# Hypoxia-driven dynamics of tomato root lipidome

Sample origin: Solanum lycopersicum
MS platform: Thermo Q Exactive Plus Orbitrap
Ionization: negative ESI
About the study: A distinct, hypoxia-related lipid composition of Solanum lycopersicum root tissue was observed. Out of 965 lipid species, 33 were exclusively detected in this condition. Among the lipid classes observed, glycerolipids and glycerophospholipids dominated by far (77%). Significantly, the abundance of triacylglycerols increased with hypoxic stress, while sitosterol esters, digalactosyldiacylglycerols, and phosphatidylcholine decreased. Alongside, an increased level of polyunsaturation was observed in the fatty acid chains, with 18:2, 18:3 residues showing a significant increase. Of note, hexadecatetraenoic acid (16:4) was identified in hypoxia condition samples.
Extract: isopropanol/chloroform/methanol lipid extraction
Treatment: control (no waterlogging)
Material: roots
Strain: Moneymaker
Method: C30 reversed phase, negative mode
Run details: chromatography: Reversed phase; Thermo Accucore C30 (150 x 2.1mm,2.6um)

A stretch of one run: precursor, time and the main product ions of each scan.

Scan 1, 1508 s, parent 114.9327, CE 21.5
68.9942 (I=40), 71.1037 (I=17), 97.9298 (I=10), 99.9243 (I=45), 114.9327 (I=100)

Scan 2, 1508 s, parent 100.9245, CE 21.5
99.9244 (I=42), 100.9245 (I=58), 100.9321 (I=100), 100.9445 (I=23)

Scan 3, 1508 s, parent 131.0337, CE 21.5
54.0046 (I=12), 70.9790 (I=14), 79.8838 (I=14), 87.0438 (I=52), 99.9243 (I=58), 113.9250 (I=100), 120.1125 (I=14), 124.1201 (I=14), 131.0336 (I=45)

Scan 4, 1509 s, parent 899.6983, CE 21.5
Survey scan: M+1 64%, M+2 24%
70.0932 (I=29), 70.0975 (I=100), 79.9475 (I=13), 318.1689 (I=13)

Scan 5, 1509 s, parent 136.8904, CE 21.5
53.8968 (I=2), 70.9335 (I=11), 90.9466 (I=2), 93.0331 (I=7), 93.0442 (I=3), 136.8905 (I=100)

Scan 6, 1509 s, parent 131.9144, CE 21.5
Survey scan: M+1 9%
65.0457 (I=3), 99.9244 (I=15), 100.9322 (I=3), 108.9377 (I=3), 115.9193 (I=100)

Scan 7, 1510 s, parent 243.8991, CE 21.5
67.8281 (I=14), 70.7342 (I=100), 85.5348 (I=14), 126.3123 (I=15), 153.4414 (I=16), 153.7439 (I=14), 158.9742 (I=45), 185.9104 (I=16), 195.4888 (I=21)

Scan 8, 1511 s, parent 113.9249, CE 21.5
56.0724 (I=2), 68.9942 (I=100), 69.9976 (I=95), 79.8961 (I=3), 97.9298 (I=6), 100.0055 (I=3), 113.9248 (I=60)

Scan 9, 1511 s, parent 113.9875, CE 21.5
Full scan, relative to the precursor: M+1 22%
59.0486 (I=4), 68.9942 (I=100), 69.9976 (I=87), 97.9298 (I=6), 113.9876 (I=19)

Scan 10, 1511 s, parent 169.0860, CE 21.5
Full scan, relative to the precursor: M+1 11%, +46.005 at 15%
71.0487 (I=11), 102.0383 (I=8), 125.0961 (I=100), 169.0864 (I=32)

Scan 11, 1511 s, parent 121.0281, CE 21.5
57.7024 (I=6), 70.3128 (I=43), 81.2384 (I=5), 98.2552 (I=5), 102.0029 (I=5), 115.7974 (I=5), 121.0281 (I=100)

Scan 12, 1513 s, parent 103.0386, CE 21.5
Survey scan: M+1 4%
57.0331 (I=100), 59.0486 (I=25), 61.9865 (I=12), 100.9245 (I=30), 103.0383 (I=26)

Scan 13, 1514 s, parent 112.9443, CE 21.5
59.0487 (I=1), 68.9942 (I=100)

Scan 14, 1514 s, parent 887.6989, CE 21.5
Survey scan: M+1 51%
68.9871 (I=69), 143.0540 (I=82), 160.9895 (I=73), 197.8300 (I=78), 384.3206 (I=79), 643.8418 (I=91), 858.6398 (I=100)

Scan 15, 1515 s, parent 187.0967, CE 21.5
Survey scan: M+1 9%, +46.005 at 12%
64.9583 (I=6), 99.9244 (I=7), 115.9198 (I=10), 125.0958 (I=58), 134.8564 (I=5), 142.8969 (I=31), 143.8978 (I=38), 158.8925 (I=34), 159.8926 (I=48), 187.0966 (I=100)

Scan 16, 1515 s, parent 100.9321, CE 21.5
87.9870 (I=1), 100.9321 (I=100)

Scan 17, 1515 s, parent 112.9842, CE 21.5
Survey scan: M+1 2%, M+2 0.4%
59.0487 (I=2), 68.9942 (I=100), 112.9841 (I=11)

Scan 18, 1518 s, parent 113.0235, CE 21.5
59.0487 (I=2), 68.9942 (I=100), 70.4400 (I=1)

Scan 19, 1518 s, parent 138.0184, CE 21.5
65.0374 (I=3), 108.0205 (I=9), 120.9420 (I=4), 138.0184 (I=100)

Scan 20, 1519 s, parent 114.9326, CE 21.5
54.9274 (I=4), 60.0217 (I=4), 60.9948 (I=4), 68.9942 (I=79), 71.1025 (I=11), 97.9296 (I=10), 99.9243 (I=53), 114.9327 (I=100)

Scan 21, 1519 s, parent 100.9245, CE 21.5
71.9132 (I=2), 73.9269 (I=3), 100.9245 (I=100)

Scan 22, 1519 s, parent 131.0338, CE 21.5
85.0643 (I=28), 87.0437 (I=83), 99.9245 (I=90), 113.9247 (I=100), 131.0339 (I=44)

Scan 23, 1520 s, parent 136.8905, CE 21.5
53.0179 (I=3), 59.9565 (I=3), 70.0358 (I=3), 70.0973 (I=23), 93.0330 (I=15), 93.0442 (I=7), 136.8904 (I=100)

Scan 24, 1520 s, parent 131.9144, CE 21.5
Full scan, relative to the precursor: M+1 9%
52.0420 (I=2), 64.9062 (I=3), 99.9243 (I=16), 100.9320 (I=4), 115.9193 (I=100)

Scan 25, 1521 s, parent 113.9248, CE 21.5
57.0331 (I=3), 59.0486 (I=5), 68.9942 (I=100), 69.9976 (I=82), 79.1137 (I=2), 97.9298 (I=4), 113.9248 (I=45)

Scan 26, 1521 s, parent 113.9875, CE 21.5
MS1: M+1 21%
57.0330 (I=2), 59.0486 (I=3), 68.9942 (I=100), 69.9976 (I=95), 97.9295 (I=4), 113.9877 (I=24)

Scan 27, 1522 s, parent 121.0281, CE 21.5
50.9467 (I=4), 61.0844 (I=4), 69.0072 (I=4), 97.9054 (I=5), 121.0282 (I=100)

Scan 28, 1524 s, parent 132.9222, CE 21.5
100.9320 (I=5), 115.9193 (I=100), 116.9196 (I=5), 132.9221 (I=20)

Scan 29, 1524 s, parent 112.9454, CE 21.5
59.0487 (I=1), 68.9942 (I=100)

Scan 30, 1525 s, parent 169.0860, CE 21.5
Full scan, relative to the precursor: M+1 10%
53.0814 (I=9), 125.0958 (I=100), 169.0862 (I=34)

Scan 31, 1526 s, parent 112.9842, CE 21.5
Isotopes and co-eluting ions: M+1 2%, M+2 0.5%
59.0487 (I=2), 68.9942 (I=100), 70.7876 (I=1), 112.9842 (I=10)

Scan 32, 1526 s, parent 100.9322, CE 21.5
99.9243 (I=42), 100.9245 (I=54), 100.9321 (I=100), 100.9444 (I=26)

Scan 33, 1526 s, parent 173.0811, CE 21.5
52.9149 (I=9), 52.9747 (I=8), 99.9243 (I=22), 111.0801 (I=60), 115.9194 (I=12), 116.9270 (I=23), 129.8780 (I=26), 130.9884 (I=10), 173.0812 (I=100)

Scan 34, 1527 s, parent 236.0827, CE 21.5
83.0527 (I=13), 91.9297 (I=25), 103.9188 (I=42), 105.9934 (I=13), 174.0089 (I=36), 176.0248 (I=75), 178.0399 (I=100), 203.9396 (I=18), 204.9393 (I=27), 236.0817 (I=30)

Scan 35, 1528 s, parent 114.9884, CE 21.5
64.0076 (I=5), 68.9942 (I=97), 83.9298 (I=5), 94.9071 (I=5), 97.9298 (I=18), 99.9244 (I=100), 114.9885 (I=11)

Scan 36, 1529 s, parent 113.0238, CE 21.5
59.0488 (I=1), 68.9942 (I=100)

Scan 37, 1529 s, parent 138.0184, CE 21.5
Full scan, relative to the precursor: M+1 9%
96.9588 (I=5), 106.9111 (I=3), 108.0202 (I=8), 112.9712 (I=4), 121.0625 (I=4), 138.0184 (I=100)

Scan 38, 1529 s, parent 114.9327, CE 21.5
68.9942 (I=64), 71.1052 (I=17), 97.9298 (I=11), 99.9244 (I=51), 114.9327 (I=100)

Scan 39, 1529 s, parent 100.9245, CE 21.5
96.9247 (I=2), 100.9245 (I=100)

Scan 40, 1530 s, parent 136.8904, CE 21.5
54.0323 (I=3), 93.0330 (I=18), 93.0442 (I=5), 136.8906 (I=100)

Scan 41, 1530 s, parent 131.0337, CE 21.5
65.9905 (I=11), 85.0645 (I=15), 87.0437 (I=53), 99.9242 (I=57), 113.9251 (I=100), 131.0339 (I=40)

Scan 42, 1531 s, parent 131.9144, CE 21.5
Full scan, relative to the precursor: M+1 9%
71.1041 (I=3), 99.9243 (I=12), 100.9322 (I=5), 115.9193 (I=100)

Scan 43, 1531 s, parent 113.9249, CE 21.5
52.9595 (I=2), 59.0486 (I=3), 68.9942 (I=100), 69.9976 (I=88), 70.0902 (I=17), 97.9298 (I=6), 113.9249 (I=56)

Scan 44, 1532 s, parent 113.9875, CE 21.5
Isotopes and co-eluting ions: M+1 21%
53.0306 (I=2), 57.0330 (I=3), 59.0485 (I=2), 68.9942 (I=100), 69.9976 (I=85), 97.9298 (I=5), 103.0113 (I=2), 113.9875 (I=16)

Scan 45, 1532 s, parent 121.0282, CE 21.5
51.5887 (I=4), 52.3509 (I=4), 53.0175 (I=4), 70.1795 (I=39), 121.0281 (I=100)

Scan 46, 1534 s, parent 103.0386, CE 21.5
57.0331 (I=100), 58.9404 (I=9), 59.0487 (I=35), 100.9244 (I=15), 103.0385 (I=29)

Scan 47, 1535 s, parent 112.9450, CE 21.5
59.0487 (I=2), 68.9942 (I=100)

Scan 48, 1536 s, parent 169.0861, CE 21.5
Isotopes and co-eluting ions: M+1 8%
70.4513 (I=7), 70.5377 (I=19), 70.5418 (I=49), 85.3739 (I=8), 99.2621 (I=9), 118.5202 (I=9), 125.0959 (I=100), 131.2156 (I=9), 148.7145 (I=9), 169.0858 (I=42)

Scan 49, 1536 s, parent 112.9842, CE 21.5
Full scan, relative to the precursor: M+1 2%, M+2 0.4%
59.0487 (I=1), 68.9942 (I=100), 70.3471 (I=1), 112.9842 (I=10)

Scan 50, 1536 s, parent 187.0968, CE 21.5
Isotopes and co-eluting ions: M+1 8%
59.9403 (I=6), 99.9244 (I=11), 113.9250 (I=8), 125.0958 (I=47), 142.8972 (I=16), 143.8977 (I=19), 158.8922 (I=25), 159.8813 (I=5), 159.8928 (I=29), 187.0968 (I=100)

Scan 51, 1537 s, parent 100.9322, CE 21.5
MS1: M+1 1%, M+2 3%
99.9243 (I=40), 100.9245 (I=62), 100.9321 (I=100), 100.9444 (I=21), 100.9792 (I=1), 101.0229 (I=2)

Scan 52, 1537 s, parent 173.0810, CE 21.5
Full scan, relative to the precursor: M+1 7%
59.0123 (I=13), 99.9241 (I=20), 111.0802 (I=60), 115.9194 (I=21), 116.9275 (I=16), 130.1517 (I=8), 173.0808 (I=100)

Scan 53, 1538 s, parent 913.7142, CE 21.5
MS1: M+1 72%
69.9058 (I=100), 139.9012 (I=11), 242.8338 (I=11), 360.4019 (I=12), 395.1615 (I=11), 470.0628 (I=12), 763.3801 (I=13)

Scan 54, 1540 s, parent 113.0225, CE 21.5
59.0487 (I=2), 68.9942 (I=100)

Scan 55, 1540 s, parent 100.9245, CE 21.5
99.9243 (I=42), 100.9245 (I=55), 100.9321 (I=100), 100.9443 (I=22)

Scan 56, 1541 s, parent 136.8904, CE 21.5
62.0373 (I=2), 70.9337 (I=13), 93.0331 (I=12), 93.0443 (I=6), 136.8905 (I=100)

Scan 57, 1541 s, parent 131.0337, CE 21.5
77.9382 (I=14), 87.0437 (I=71), 99.9243 (I=62), 113.9250 (I=100), 131.0336 (I=30)

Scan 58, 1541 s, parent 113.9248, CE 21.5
55.9870 (I=2), 59.0486 (I=5), 68.9942 (I=98), 69.9976 (I=100), 76.0501 (I=2), 97.9297 (I=7), 113.9248 (I=39)

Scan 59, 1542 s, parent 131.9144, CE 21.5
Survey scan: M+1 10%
70.0909 (I=23), 84.6733 (I=3), 99.9244 (I=19), 115.9193 (I=100)

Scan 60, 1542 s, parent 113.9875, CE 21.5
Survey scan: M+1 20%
57.0332 (I=2), 59.0486 (I=5), 68.9942 (I=100), 69.9976 (I=90), 75.9672 (I=2), 77.0638 (I=2), 97.9297 (I=5), 113.9876 (I=18)
